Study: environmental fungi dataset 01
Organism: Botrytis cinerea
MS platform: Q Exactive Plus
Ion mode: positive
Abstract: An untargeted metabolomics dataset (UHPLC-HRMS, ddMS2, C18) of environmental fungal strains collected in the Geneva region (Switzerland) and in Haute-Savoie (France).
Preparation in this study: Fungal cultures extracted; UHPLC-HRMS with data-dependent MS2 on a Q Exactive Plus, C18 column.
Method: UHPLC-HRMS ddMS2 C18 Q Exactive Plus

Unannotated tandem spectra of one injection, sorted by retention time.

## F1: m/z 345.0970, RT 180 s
Major (20-100%): 219.0653,207.0654,345.0971,189.0548 | Minor (0-20%): 139.0394,121.0287,161.0598

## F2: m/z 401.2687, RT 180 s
Major (20-100%): 401.2694 | Minor (0-20%): 355.2633,383.2585,159.1169,327.2325,187.1124,261.1485,121.1014,145.1014,365.2492,215.1429,119.0859,107.0861,201.1284,95.0861,187.1484,173.0967,337.2542

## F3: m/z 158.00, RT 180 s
Major (20-100%): 125.0028,97.0082,106.9925 | Minor (0-20%): 78.9978,139.0183

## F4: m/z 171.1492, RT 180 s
Major (20-100%): 171.1493,89.0716,72.0452 | Minor (0-20%): 83.0863,55.0552,148.0185,97.0081,126.9558,69.0707,144.9662,147.9637,88.9531

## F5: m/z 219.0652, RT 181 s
Major (20-100%): 219.0654,189.0547 | Minor (0-20%): 121.0287,161.0599,81.0342,149.0237,139.0393,133.0649,176.0461,204.0422

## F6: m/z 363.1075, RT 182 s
Major (20-100%): 219.0654,345.0971,189.0548,363.1075 | Minor (0-20%): 207.0654,121.0288,273.1120,161.0597,301.1079

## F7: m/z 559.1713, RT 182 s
Major (20-100%): 219.0653,189.0546,559.1710 | Minor (0-20%): 121.0286,161.0594

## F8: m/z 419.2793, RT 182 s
Major (20-100%): 419.2797 | Minor (0-20%): 111.0445,121.1015,279.1591,109.0653,261.1484,401.2685,107.0862,137.0598,191.1436,237.1486,95.0860,119.0859,205.1225,145.1012,215.1438,233.1533,219.1381

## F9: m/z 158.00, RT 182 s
Major (20-100%): 125.0028,97.0082,106.9924 | Minor (0-20%): 78.9977,139.0184

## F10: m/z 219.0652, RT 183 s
Major (20-100%): 219.0653,189.0547 | Minor (0-20%): 121.0287,161.0598,81.0342,139.0391,149.0235,133.0648,176.0472

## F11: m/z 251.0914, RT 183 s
Major (20-100%): 219.0653,189.0547 | Minor (0-20%): 121.0287,161.0597

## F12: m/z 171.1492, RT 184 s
Major (20-100%): 171.1494,89.0717,72.0452 | Minor (0-20%): 83.0863,55.0552,148.0186,97.0083,126.9556,69.0706,144.9659,129.9524,53.9399

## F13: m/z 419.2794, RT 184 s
Major (20-100%): 419.2798 | Minor (0-20%): 401.2692,355.2636,121.1015,111.0447,383.2575,107.0860,109.0653,215.1442,279.1588,159.1172,105.0705,95.0863,261.1484,365.2484,119.0859,137.0600,251.1650

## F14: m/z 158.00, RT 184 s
Major (20-100%): 125.0029,97.0082,106.9925 | Minor (0-20%): 78.9978,139.0184

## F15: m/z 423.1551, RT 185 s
Major (20-100%): 219.0654,189.0548 | Minor (0-20%): 423.1550,121.0287,144.0809,130.0655,161.0602

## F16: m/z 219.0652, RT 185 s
Major (20-100%): 219.0655,189.0549 | Minor (0-20%): 121.0288,161.0600,81.0343,149.0238,139.0395,133.0650,176.0466,204.0420,105.0701

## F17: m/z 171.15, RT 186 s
Major (20-100%): 171.1494,89.0716,72.0452 | Minor (0-20%): 83.0864,55.0552,148.0189,97.0080,126.9558,130.0081,146.9613,147.9637,69.0706,88.9530

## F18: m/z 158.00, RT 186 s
Major (20-100%): 125.0028,97.0082,106.9924 | Minor (0-20%): 78.9978,139.0183

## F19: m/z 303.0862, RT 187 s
Major (20-100%): 219.0655,189.0549 | Minor (0-20%): 303.0871,121.0288

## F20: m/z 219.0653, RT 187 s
Major (20-100%): 219.0654,189.0548 | Minor (0-20%): 121.0287,161.0598,81.0342,149.0235,139.0390,133.0651,176.0473

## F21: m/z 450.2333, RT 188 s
Major (20-100%): 433.2076,155.0705,450.2341,111.0446,83.0499 | Minor (0-20%): 173.0810,217.1075,55.0551,389.1796,113.0601,127.0758,129.0544

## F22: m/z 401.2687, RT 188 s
Major (20-100%): 401.2691,383.2584 | Minor (0-20%): 215.1433,233.1540,371.2585,145.1015,105.0703,203.1435,107.0860,187.1480,119.0857,147.1169,121.1016,365.2491,217.1593,309.2220,133.1011,159.1171

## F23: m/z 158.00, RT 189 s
Major (20-100%): 125.0029,97.0082,106.9925 | Minor (0-20%): 78.9978,139.0183

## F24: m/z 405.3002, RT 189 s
Major (20-100%): 405.3008 | Minor (0-20%): 121.1015,139.1121,111.0446,251.1648,81.0706,265.1788,95.0861,109.0654,137.0598,387.2914,247.1704,119.0859,93.0705,107.0860,223.1702,145.1013,69.0707

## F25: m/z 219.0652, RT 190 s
Major (20-100%): 219.0653,189.0547 | Minor (0-20%): 121.0287,161.0598,81.0342,149.0234,139.0394,133.0646,105.0703

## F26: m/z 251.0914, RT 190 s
Major (20-100%): 219.0654,189.0548 | Minor (0-20%): 121.0288,161.0599

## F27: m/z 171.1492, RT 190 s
Major (20-100%): 171.1494,72.0452,89.0716 | Minor (0-20%): 83.0863,55.0552,148.0188,97.0080,130.0079,69.0707,126.9557,129.9525,144.9666,128.9508,88.9531,67.0109

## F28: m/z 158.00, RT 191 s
Major (20-100%): 125.0029,97.0082,106.9925 | Minor (0-20%): 78.9978,139.0183

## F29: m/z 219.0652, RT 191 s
Major (20-100%): 219.0654,189.0548 | Minor (0-20%): 121.0288,161.0599,81.0343,139.0390,149.0235,133.0651

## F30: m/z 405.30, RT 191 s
Major (20-100%): 405.3006 | Minor (0-20%): 139.1119,121.1016,111.0446,265.1806,387.2906,137.0598,95.0862,81.0706,251.1650,223.1694,357.2796,107.0860,69.0706,109.0653,119.0860,145.1014,369.2796

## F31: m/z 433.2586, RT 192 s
Major (20-100%): 433.2591,347.1856,415.2476 | Minor (0-20%): 309.1851,98.9849,155.0708,329.1743,299.1650,327.1964,269.1542,397.2379,229.1226,269.1190,271.1340,229.0866,213.0909,219.0671,227.1074

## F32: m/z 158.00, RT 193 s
Major (20-100%): 125.0028,97.0082,106.9924 | Minor (0-20%): 78.9978,139.0182

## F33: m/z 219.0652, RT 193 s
Major (20-100%): 219.0653,189.0547 | Minor (0-20%): 121.0287,161.0598,81.0341,149.0235,139.0394,133.0650,176.0468,105.0704

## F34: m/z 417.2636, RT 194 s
Major (20-100%): 417.2642,399.2533 | Minor (0-20%): 381.2412,107.0859,353.2486,119.0858,371.2576,121.1011,105.0705,95.0860,145.1010,171.1171,93.0706,81.0705,173.0961,133.1015,159.1171,199.1123

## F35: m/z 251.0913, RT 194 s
Major (20-100%): 219.0652,189.0547 | Minor (0-20%): 121.0285

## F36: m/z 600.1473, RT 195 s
Major (20-100%): 241.0471,600.1474 | Minor (0-20%): 219.0653,189.0547,382.0893,340.0810,121.0287

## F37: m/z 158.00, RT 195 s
Major (20-100%): 125.0028,97.0081,106.9924 | Minor (0-20%): 78.9977,139.0182

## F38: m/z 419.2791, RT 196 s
Major (20-100%): 419.2791,401.2688,383.2588,121.1015 | Minor (0-20%): 107.0861,93.0704,119.0859,95.0864,105.0702,373.2768,327.2312,99.0810,121.0649,111.0807,91.0549,149.0964,355.2635,215.1429

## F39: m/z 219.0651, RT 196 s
Major (20-100%): 219.0653,189.0547 | Minor (0-20%): 121.0287,161.0598,81.0342,139.0391,149.0235,133.0649,176.0471

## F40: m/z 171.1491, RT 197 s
Major (20-100%): 171.1493,89.0716,72.0452 | Minor (0-20%): 83.0863,55.0551,148.0184,97.0081,69.0707,130.0080,147.9639,126.9557,146.9614,144.9659,128.9510,129.9531,53.9398

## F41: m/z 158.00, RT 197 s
Major (20-100%): 125.0028,97.0082,106.9925 | Minor (0-20%): 78.9978,102.0919,139.0183

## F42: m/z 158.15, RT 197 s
Major (20-100%): 125.0028,97.0082,106.9925 | Minor (0-20%): 102.0919,78.9978,57.0708,139.0183

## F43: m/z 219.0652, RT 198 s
Major (20-100%): 219.0654,189.0547 | Minor (0-20%): 121.0287,161.0597,81.0342,139.0392,149.0236,133.0649,176.0469,204.0423

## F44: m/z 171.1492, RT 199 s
Major (20-100%): 171.1493,89.0716,72.0452 | Minor (0-20%): 83.0863,55.0551,148.0184,97.0081,130.0078,126.9557,53.9398,69.0706,147.9631,144.9659,128.9509

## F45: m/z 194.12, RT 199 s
Major (20-100%): 194.1177,135.0443 | Minor (0-20%): 58.0660,107.0497,170.9726,137.0596,149.0600

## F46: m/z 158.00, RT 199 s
Major (20-100%): 125.0029,97.0082,106.9925,102.0919 | Minor (0-20%): 78.9978,57.0708,139.0184

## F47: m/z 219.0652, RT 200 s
Major (20-100%): 219.0654,189.0548,121.0288 | Minor (0-20%): 161.0599,81.0342,149.0235,139.0392,133.0649,176.0468

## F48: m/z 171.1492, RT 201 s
Major (20-100%): 171.1494,89.0716,72.0452 | Minor (0-20%): 83.0863,55.0552,148.0186,97.0083,126.9558,144.9662,129.9529,130.0083,53.9399,69.0707

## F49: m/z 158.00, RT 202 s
Major (20-100%): 125.0029,97.0082,106.9925 | Minor (0-20%): 78.9978,102.0919,139.0184

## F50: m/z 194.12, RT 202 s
Major (20-100%): 194.1178,135.0443 | Minor (0-20%): 58.0660,107.0497,170.9735,137.0597,82.9339,141.9707

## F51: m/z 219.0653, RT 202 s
Major (20-100%): 219.0654,189.0548 | Minor (0-20%): 121.0287,161.0599,81.0342,149.0236,139.0391,176.0470,133.0650,65.9015

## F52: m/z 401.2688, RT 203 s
Major (20-100%): 401.2693,315.1960 | Minor (0-20%): 383.2598,201.0912,257.0212,297.1862,371.2584,365.2483,95.0862,285.1851,355.2641,81.0704,105.0703,121.1016,107.0861,159.1171,173.0963,109.1019

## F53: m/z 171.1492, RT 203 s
Major (20-100%): 171.1493,89.0716,72.0452 | Minor (0-20%): 83.0863,55.0551,148.0187,97.0081,144.9660,69.0706,129.9534,126.9557,128.9505,147.9630

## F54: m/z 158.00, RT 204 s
Major (20-100%): 125.0028,97.0082,106.9925 | Minor (0-20%): 78.9978,102.0919,139.0184

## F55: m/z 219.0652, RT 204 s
Major (20-100%): 219.0655,189.0549 | Minor (0-20%): 121.0288,161.0599,81.0342,149.0236,139.0393,176.0476,133.0653,105.0706

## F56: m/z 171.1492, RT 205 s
Major (20-100%): 171.1494,89.0716,72.0452 | Minor (0-20%): 83.0863,55.0551,97.0084,148.0183,147.9638,128.9509,126.9556,69.0706,130.0083

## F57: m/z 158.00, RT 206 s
Major (20-100%): 125.0028,97.0082,106.9925 | Minor (0-20%): 78.9978,139.0183,102.0919

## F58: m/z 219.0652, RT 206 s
Major (20-100%): 219.0653,189.0547 | Minor (0-20%): 121.0287,161.0598,81.0341,139.0391,149.0235,133.0647,176.0474

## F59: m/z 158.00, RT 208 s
Major (20-100%): 125.0029,97.0082,106.9925 | Minor (0-20%): 78.9978,139.0183

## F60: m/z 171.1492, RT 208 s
Major (20-100%): 171.1494,89.0716,72.0452 | Minor (0-20%): 83.0863,55.0552,148.0188,97.0082,69.0707,144.9660,126.9558,146.9615

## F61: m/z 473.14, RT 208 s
Major (20-100%): 473.1449,149.0235,429.1182,385.0920,193.0496 | Minor (0-20%): 359.0774,341.0664,121.0290,175.0393,65.0395

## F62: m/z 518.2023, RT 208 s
Major (20-100%): 518.2026 | Minor (0-20%): 219.0652,473.1461,414.9047,397.6854,355.9834,137.8905,189.1425

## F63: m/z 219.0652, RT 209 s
Major (20-100%): 219.0654,189.0548 | Minor (0-20%): 121.0288,161.0599,81.0343,139.0392,149.0237,133.0648

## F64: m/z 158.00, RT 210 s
Major (20-100%): 125.0028,97.0082,106.9925 | Minor (0-20%): 78.9977,139.0183

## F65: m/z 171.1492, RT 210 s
Major (20-100%): 171.1494,89.0716,72.0452 | Minor (0-20%): 83.0863,55.0551,148.0190,97.0084,69.0706,147.9640,126.9555,144.9661,130.0082

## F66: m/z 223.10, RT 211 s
Major (20-100%): 149.0235,209.0118,177.0548 | Minor (0-20%): 91.0580,207.0320,73.0477,121.0288,65.9487

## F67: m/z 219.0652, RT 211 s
Major (20-100%): 219.0654,189.0548 | Minor (0-20%): 121.0288,161.0598,81.0342,139.0391,149.0236,133.0651

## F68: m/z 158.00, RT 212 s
Major (20-100%): 125.0028,97.0082,106.9925 | Minor (0-20%): 78.9978,139.0183

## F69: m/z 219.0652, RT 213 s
Major (20-100%): 219.0654,189.0549 | Minor (0-20%): 121.0288,161.0599,81.0342,139.0389,133.0651,149.0236

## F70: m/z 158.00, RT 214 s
Major (20-100%): 125.0028,97.0082,106.9925 | Minor (0-20%): 78.9978,139.0182

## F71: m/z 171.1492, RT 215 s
Major (20-100%): 171.1494,89.0716,72.0452 | Minor (0-20%): 83.0862,55.0551,148.0182,97.0081,69.0705,126.9558,130.0080,88.9530,128.9510,147.9640

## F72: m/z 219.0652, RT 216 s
Major (20-100%): 219.0654,189.0548 | Minor (0-20%): 121.0288,161.0599,81.0342,139.0392,149.0236,133.0650,176.0467,105.0700

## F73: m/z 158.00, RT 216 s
Major (20-100%): 125.0028,97.0082,106.9925 | Minor (0-20%): 78.9978,139.0182

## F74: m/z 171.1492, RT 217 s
Major (20-100%): 171.1494,89.0716,72.0452 | Minor (0-20%): 83.0863,55.0551,97.0081,148.0186,69.0706,130.0081,126.9557,129.9527,88.9530,144.9660,146.9614
